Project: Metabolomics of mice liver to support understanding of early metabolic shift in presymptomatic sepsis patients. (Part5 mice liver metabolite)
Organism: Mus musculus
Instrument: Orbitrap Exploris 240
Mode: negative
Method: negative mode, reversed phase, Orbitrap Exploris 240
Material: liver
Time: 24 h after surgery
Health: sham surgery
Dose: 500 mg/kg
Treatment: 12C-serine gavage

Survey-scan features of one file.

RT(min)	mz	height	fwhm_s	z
2.10	232.976	2.0e5	3	-
2.11	171.947	7.1e5	5	-
2.19	116.928	2.3e5	7	-
2.21	100.934	7.5e5	3	-
2.21	201.958	1.9e5	4	-
2.29	125.873	1.7e6	56	-
2.33	112.986	6.6e5	4	-
2.48	306.077	1.2e6	4	1
2.48	112.986	7.9e5	14	-
2.50	116.928	2.5e5	3	-
2.53	135.902	1.8e6	29	-
2.53	68.996	3.9e5	5	-
2.57	89.024	4.1e5	3	-
2.60	89.024	3.8e5	8	-
2.62	112.986	6.7e5	8	-
2.63	262.929	4.8e5	5	1
2.63	128.035	4.5e5	5	1
2.63	252.900	4.3e5	5	1
2.63	272.958	2.5e5	5	1
2.65	205.840	6.1e5	109	-
2.67	207.837	6.2e5	109	-
2.67	163.847	2.3e5	109	-
2.67	187.874	2.2e5	111	-
2.67	209.834	2.0e5	108	-
2.72	116.928	2.9e5	5	-
2.75	135.902	1.8e6	19	-
2.78	116.928	2.7e5	12	-
2.78	161.850	2.5e5	108	-
2.84	112.986	7.1e5	14	-
2.84	68.996	4.3e5	24	-
2.85	287.926	6.3e5	4	1
2.85	297.955	4.6e5	4	1
2.85	307.984	2.8e5	4	1
2.94	100.934	9.3e5	3	-
2.94	129.936	5.4e5	3	-
2.94	89.024	3.6e5	5	-
2.94	144.923	2.3e5	3	-
2.94	173.926	2.1e5	3	-
2.94	85.947	1.8e5	3	-
3.00	112.986	6.9e5	4	-
3.03	89.024	3.7e5	9	-
3.05	135.902	1.8e6	7	-
3.08	112.986	6.8e5	11	-
3.10	125.873	1.7e6	25	-
3.19	89.024	3.4e5	13	-
3.24	112.986	6.2e5	4	-
3.24	102.949	3.0e5	41	-
3.27	219.863	2.3e5	110	-
3.28	100.934	8.3e5	3	-
3.28	129.936	5.0e5	3	-
3.28	116.929	3.4e5	25	-
3.28	144.923	2.5e5	3	-
3.28	173.926	2.0e5	5	-
3.29	112.986	6.5e5	8	-
3.31	135.902	1.9e6	17	-
3.36	100.934	7.5e5	3	-
3.37	68.996	3.8e5	20	-
3.48	89.024	3.5e5	18	-
3.49	112.986	6.3e5	10	-
3.53	68.996	3.6e5	5	-
3.54	135.902	1.8e6	4	-
3.61	112.986	6.4e5	5	-
3.61	199.899	2.1e5	129	-
3.62	116.929	2.7e5	14	-
3.64	135.902	1.8e6	11	-
3.64	68.996	3.5e5	3	-
3.66	215.869	2.0e6	111	1
3.66	125.873	1.6e6	11	-
3.66	127.870	1.0e6	111	-
3.74	112.986	6.4e5	7	-
3.76	197.902	6.0e5	130	-
3.77	100.934	7.7e5	3	-
3.77	129.936	4.9e5	3	-
3.82	112.986	6.9e5	10	-
3.85	68.996	3.7e5	12	-
3.85	89.024	3.2e5	10	-
3.98	134.865	2.7e5	15	-
4.02	285.073	1.1e6	4	-
4.02	380.224	3.3e5	3	-
4.02	275.044	2.4e5	4	-
4.02	286.081	2.2e5	4	-
4.02	353.060	2.1e5	4	1
4.02	426.230	2.0e5	3	-
4.03	68.996	5.7e5	15	1
4.08	116.928	2.5e5	10	-
4.18	68.996	6.1e5	3	-
4.18	132.868	3.7e5	8	-
4.19	145.931	2.9e6	65	1
4.19	207.931	9.4e5	132	-
4.19	275.010	6.1e5	4	-
4.19	163.941	2.5e5	130	-
4.19	101.941	2.1e5	88	-
4.20	235.926	3.2e6	136	1
4.20	233.931	2.1e5	140	-
4.21	225.897	2.6e6	139	-
4.21	135.902	2.2e6	38	1
4.21	227.894	8.6e5	135	1
4.21	123.902	2.0e5	96	-
4.24	89.024	4.1e5	9	-
4.24	155.874	2.2e5	29	-
4.27	135.031	9.9e5	3	1
4.34	134.865	3.0e5	15	-
4.34	155.874	2.5e5	12	-
4.37	89.024	4.0e5	8	-
4.40	324.989	2.0e5	3	-
4.44	132.868	3.8e5	15	-
4.44	181.037	2.3e5	2	-
4.45	125.873	9.3e5	4	-
4.45	89.024	3.7e5	7	-
4.51	611.145	3.3e6	3	1
4.51	665.064	4.4e5	3	1
4.56	151.026	1.7e6	3	1
4.56	248.925	2.0e5	5	-
4.57	215.869	1.4e6	4	-
4.57	135.902	1.3e6	4	-
4.57	125.873	1.2e6	4	1
4.57	217.866	8.5e5	4	-
4.57	137.899	4.3e5	4	-
4.57	205.840	4.1e5	4	-
4.57	207.837	3.9e5	4	-
4.60	243.062	6.4e6	3	1
4.60	357.055	5.4e6	3	1
4.60	112.986	3.7e6	3	1
4.60	279.039	2.4e6	3	1
4.60	367.927	1.6e6	3	1
4.60	387.985	1.6e6	3	1
4.60	377.956	1.5e6	3	1
4.60	306.058	1.0e6	3	-
4.60	289.068	9.7e5	3	-
4.60	132.868	5.8e5	19	-
4.60	134.865	4.6e5	19	-
4.60	102.949	3.3e5	97	1
4.60	342.987	3.1e5	3	-
4.60	403.904	2.7e5	3	-
4.60	359.031	2.3e5	3	-
4.60	405.901	2.2e5	3	-
4.60	200.056	2.2e5	3	-
4.60	136.863	1.9e5	4	-
4.60	371.921	1.9e5	2	-
4.67	258.146	2.6e5	3	-
4.72	68.996	8.0e5	41	-
4.72	155.874	4.1e5	9	-
4.72	157.872	3.0e5	7	-
4.72	336.859	2.8e5	29	-
4.73	229.874	2.8e5	26	-
4.75	180.900	2.6e5	25	-
4.75	231.135	2.2e5	3	-
4.75	170.871	2.0e5	26	-
4.78	89.024	3.4e5	5	-
4.79	298.070	2.8e5	3	-
4.80	337.044	5.1e5	3	1
4.89	225.897	1.7e6	25	-
4.89	135.902	1.4e6	25	1
4.89	127.870	8.6e5	25	-
4.89	205.840	5.3e5	24	-
4.89	197.902	3.4e5	25	-
4.89	161.850	2.2e5	23	-
4.89	163.847	2.1e5	24	-
4.89	211.918	2.0e5	24	-
4.90	215.869	1.6e6	24	1
4.90	125.873	1.4e6	24	-
4.90	207.837	5.5e5	24	-
4.90	227.894	5.5e5	25	-
4.90	209.834	1.9e5	23	-
4.92	68.996	5.8e5	3	-
4.97	219.845	2.6e5	25	-
5.00	102.949	3.3e5	4	-
5.00	320.092	2.2e5	3	-
5.00	201.124	1.9e5	3	-
5.03	429.126	6.7e5	3	1
5.04	401.967	3.4e5	4	1
5.04	259.130	2.7e5	3	-
5.05	267.073	1.5e7	3	1
5.05	381.066	4.2e6	3	1
5.05	112.986	4.1e6	4	1
5.05	535.155	1.1e6	3	-
5.05	325.108	1.0e6	3	-
5.05	330.069	9.6e5	3	-
5.05	68.996	9.3e5	18	-
5.05	391.938	8.1e5	3	1
5.05	303.050	6.8e5	3	-
5.05	411.996	5.1e5	3	-
5.05	413.004	4.5e5	3	1
5.05	89.024	3.8e5	24	-
5.05	305.047	2.3e5	3	-
5.06	360.071	7.0e5	3	1
5.09	625.161	3.1e5	3	1
5.13	201.124	2.1e5	3	-
5.17	197.902	3.0e5	16	-
5.17	100.934	2.2e5	15	-
5.19	182.046	6.7e5	3	1
5.20	225.897	1.7e6	26	-
5.20	207.837	5.9e5	15	-
5.22	89.024	3.3e5	11	-
5.24	215.869	1.5e6	15	-
5.24	227.894	5.6e5	16	1
5.24	205.840	5.5e5	15	-
5.24	163.847	2.3e5	15	-
5.24	187.109	2.2e5	3	-
5.24	161.850	2.1e5	15	-
5.24	209.834	1.9e5	15	-
5.32	215.140	1.9e5	3	-
5.33	68.996	6.8e5	10	-
5.33	407.933	2.5e5	3	1
5.33	417.962	1.9e5	3	-
5.34	283.068	3.4e6	3	1
5.34	397.061	3.2e5	3	-
5.34	427.991	2.5e5	3	-
5.34	382.993	2.3e5	3	-
5.38	221.842	1.9e5	27	-
5.42	219.845	2.8e5	27	-
5.43	229.874	2.6e5	27	-
5.46	135.902	1.5e6	10	1
5.46	125.873	1.4e6	9	-
5.46	217.866	9.8e5	9	1
5.46	127.870	8.6e5	9	-
5.46	207.837	5.9e5	9	-
5.46	205.840	5.5e5	9	-
5.46	211.918	2.9e5	10	-
5.46	163.847	2.2e5	9	-
5.46	161.850	2.2e5	9	-
5.46	209.834	1.8e5	9	-
5.51	89.024	3.6e5	22	-
5.51	265.083	2.9e5	3	-
5.51	385.032	2.6e5	4	-
5.52	444.168	5.8e6	3	1
5.52	490.174	3.3e6	3	1
5.52	317.044	2.8e6	3	-
5.52	172.122	1.8e6	3	1
5.52	68.996	1.4e6	7	-
5.52	231.932	1.4e6	6	-
5.52	318.052	1.2e6	3	1
5.52	308.024	1.1e6	3	1
5.52	187.942	1.1e6	6	-
5.52	558.161	8.1e5	3	-
5.52	434.139	7.2e5	3	-
5.52	443.162	6.4e5	3	-
5.52	307.016	6.3e5	4	-
5.52	273.055	6.2e5	3	-
5.52	297.995	5.8e5	3	-
5.52	400.178	5.2e5	3	-
5.52	475.983	5.0e5	3	1
5.52	512.156	3.8e5	3	-
5.52	299.992	3.7e5	3	-
5.52	435.146	3.6e5	2	-
5.52	363.050	3.3e5	3	-
5.52	513.162	2.3e5	3	-
5.52	296.987	2.3e5	4	-
5.52	263.026	2.2e5	3	-
5.52	309.013	2.1e5	3	-
5.52	326.060	2.1e5	3	-
5.52	321.001	2.1e5	3	-
5.52	436.135	2.0e5	3	-
5.52	488.178	1.9e5	2	-
5.53	489.167	3.7e5	3	-
5.53	376.011	2.3e5	3	-
5.53	386.039	2.0e5	3	-
5.53	316.038	1.9e5	3	-
5.55	126.881	3.5e5	8	-
5.56	308.994	8.6e5	3	-
5.56	178.978	8.0e5	277	-
5.56	428.068	4.5e5	2	-
5.56	436.118	3.2e5	3	1
5.56	299.974	2.6e5	3	-
5.57	162.839	5.7e5	9	1
5.57	310.003	3.3e5	3	1
5.57	164.072	3.2e5	3	-
5.57	298.966	2.5e5	3	-
5.58	160.842	6.2e5	18	-
5.58	128.878	2.3e5	15	-
5.61	197.902	2.3e5	49	-
5.62	225.897	1.6e6	102	-
5.69	217.119	2.3e5	3	-
5.71	215.869	1.5e6	78	-
5.71	125.873	1.4e6	28	-
5.71	217.866	9.8e5	77	-
5.71	127.870	8.9e5	79	-
5.71	207.837	6.3e5	13	-
5.71	205.840	6.2e5	13	-
5.71	161.850	2.4e5	13	-
5.71	163.847	2.4e5	13	-
5.71	209.834	2.1e5	64	-
5.72	219.845	3.0e5	75	-
5.78	258.146	2.4e5	3	-
5.79	218.103	1.8e6	3	1
5.79	146.939	1.1e6	294	-
5.79	306.992	6.2e5	3	1
5.79	271.015	3.8e5	3	-
5.79	342.968	2.6e5	3	-
5.87	201.124	4.1e5	4	-
5.89	231.135	2.4e5	3	-
5.90	221.842	1.9e5	71	-
5.95	227.894	5.0e5	86	-
5.98	259.130	3.9e5	3	-
6.06	89.024	3.5e5	24	-
6.06	251.104	2.0e5	3	-
6.08	125.873	1.3e6	51	-
6.16	229.156	2.3e5	3	1
6.17	126.881	3.3e5	78	-
6.18	170.871	3.5e5	106	-
6.18	187.861	2.0e5	68	-
6.19	235.109	1.9e5	3	-
6.20	265.119	2.3e5	3	-
6.21	155.874	3.1e5	105	-
6.23	89.024	3.6e5	16	1
6.25	157.872	2.1e5	133	-
6.26	293.114	1.9e5	3	-
6.30	229.874	2.7e5	86	-
6.32	229.156	1.1e6	3	1
6.32	206.973	8.6e5	309	1
6.48	243.171	1.9e5	2	-
6.49	185.845	2.0e5	57	-
6.51	89.024	3.6e5	6	-
6.52	263.140	6.0e5	3	-
6.52	230.997	3.1e5	3	-
6.60	243.171	5.5e5	3	-
6.60	238.875	1.9e5	70	-
6.61	135.902	1.5e6	69	-
6.61	100.934	1.1e6	3	-
6.61	211.918	5.8e5	84	-
6.61	137.899	4.7e5	104	-
6.61	167.928	3.1e5	84	-
6.61	201.889	2.3e5	70	-
6.61	119.908	2.2e5	3	-
6.68	172.868	2.2e5	105	-
6.69	243.171	7.7e5	3	1
6.69	183.848	3.1e5	42	-
6.72	89.024	3.6e5	40	-
6.77	277.156	4.1e5	3	-
6.84	186.114	4.1e5	3	-
6.85	277.156	4.4e5	4	1
6.88	193.877	2.2e5	62	-
6.90	357.128	2.0e5	3	-
6.99	171.066	2.1e5	3	-
7.01	173.082	3.4e5	3	-
7.01	244.985	2.5e5	3	-
7.11	656.295	2.4e5	3	-
7.18	239.093	2.3e5	3	-
7.20	89.024	3.2e5	14	-
7.23	298.943	2.9e6	3	1
7.23	138.020	9.2e5	3	1
7.23	211.098	2.4e5	3	1
7.27	309.963	5.5e5	3	1
7.27	299.935	3.0e5	3	-
7.28	187.098	3.2e6	3	1
7.28	68.996	1.5e6	15	-
7.28	339.956	3.5e5	3	1
7.29	223.028	3.6e5	3	-
7.31	68.996	1.6e6	17	-
7.32	171.103	8.6e5	3	1
7.36	214.145	2.3e5	3	-
7.38	412.207	1.3e6	3	1
7.38	344.219	1.1e6	3	1
7.38	361.209	8.7e5	3	1
7.38	298.214	6.7e5	3	1
7.38	334.191	5.5e5	3	1
7.38	253.192	4.5e5	3	1
7.39	236.096	3.0e5	3	-
7.40	223.028	5.1e5	3	-
7.41	287.198	2.5e5	3	1
7.43	309.101	4.0e5	3	1
7.44	100.934	9.4e5	4	-
7.49	165.979	2.1e5	3	-
7.50	201.113	3.6e5	3	1
7.51	100.934	8.0e5	4	-
7.55	228.160	2.9e5	3	-
7.59	250.976	2.3e5	3	-
7.61	100.934	1.5e6	10	-
7.62	145.931	1.4e6	15	-
7.62	309.101	3.5e5	3	1
7.68	215.129	3.4e5	3	-
7.68	299.198	3.0e5	3	1
7.72	242.176	2.2e6	3	1
7.72	68.996	1.5e6	10	-
7.72	135.902	1.1e6	11	-
7.72	387.099	2.0e5	3	-
7.73	413.975	9.3e5	3	1
7.73	297.047	5.6e5	3	-
7.76	100.934	1.5e6	9	-
7.76	129.936	7.2e5	38	1
7.79	459.981	2.1e5	3	-
7.82	383.982	4.6e6	3	1
7.82	373.953	1.7e6	3	1
7.82	396.960	4.3e5	3	-
7.82	381.987	3.0e5	3	-
7.90	100.934	8.9e5	3	-
7.97	293.176	6.0e5	3	1
7.97	428.070	2.4e5	3	1
8.00	207.139	9.4e5	3	1
8.02	100.934	1.5e6	9	-
8.02	239.129	2.5e5	3	-
8.03	326.903	4.1e5	84	-
8.03	331.249	2.5e5	3	-
8.10	390.044	3.2e5	3	-
8.10	380.015	2.8e5	3	-
8.18	125.873	1.3e6	29	-
8.23	194.082	3.1e5	3	-
8.26	326.830	3.0e5	79	-
8.26	618.764	2.0e5	81	-
8.28	458.001	2.1e6	3	1
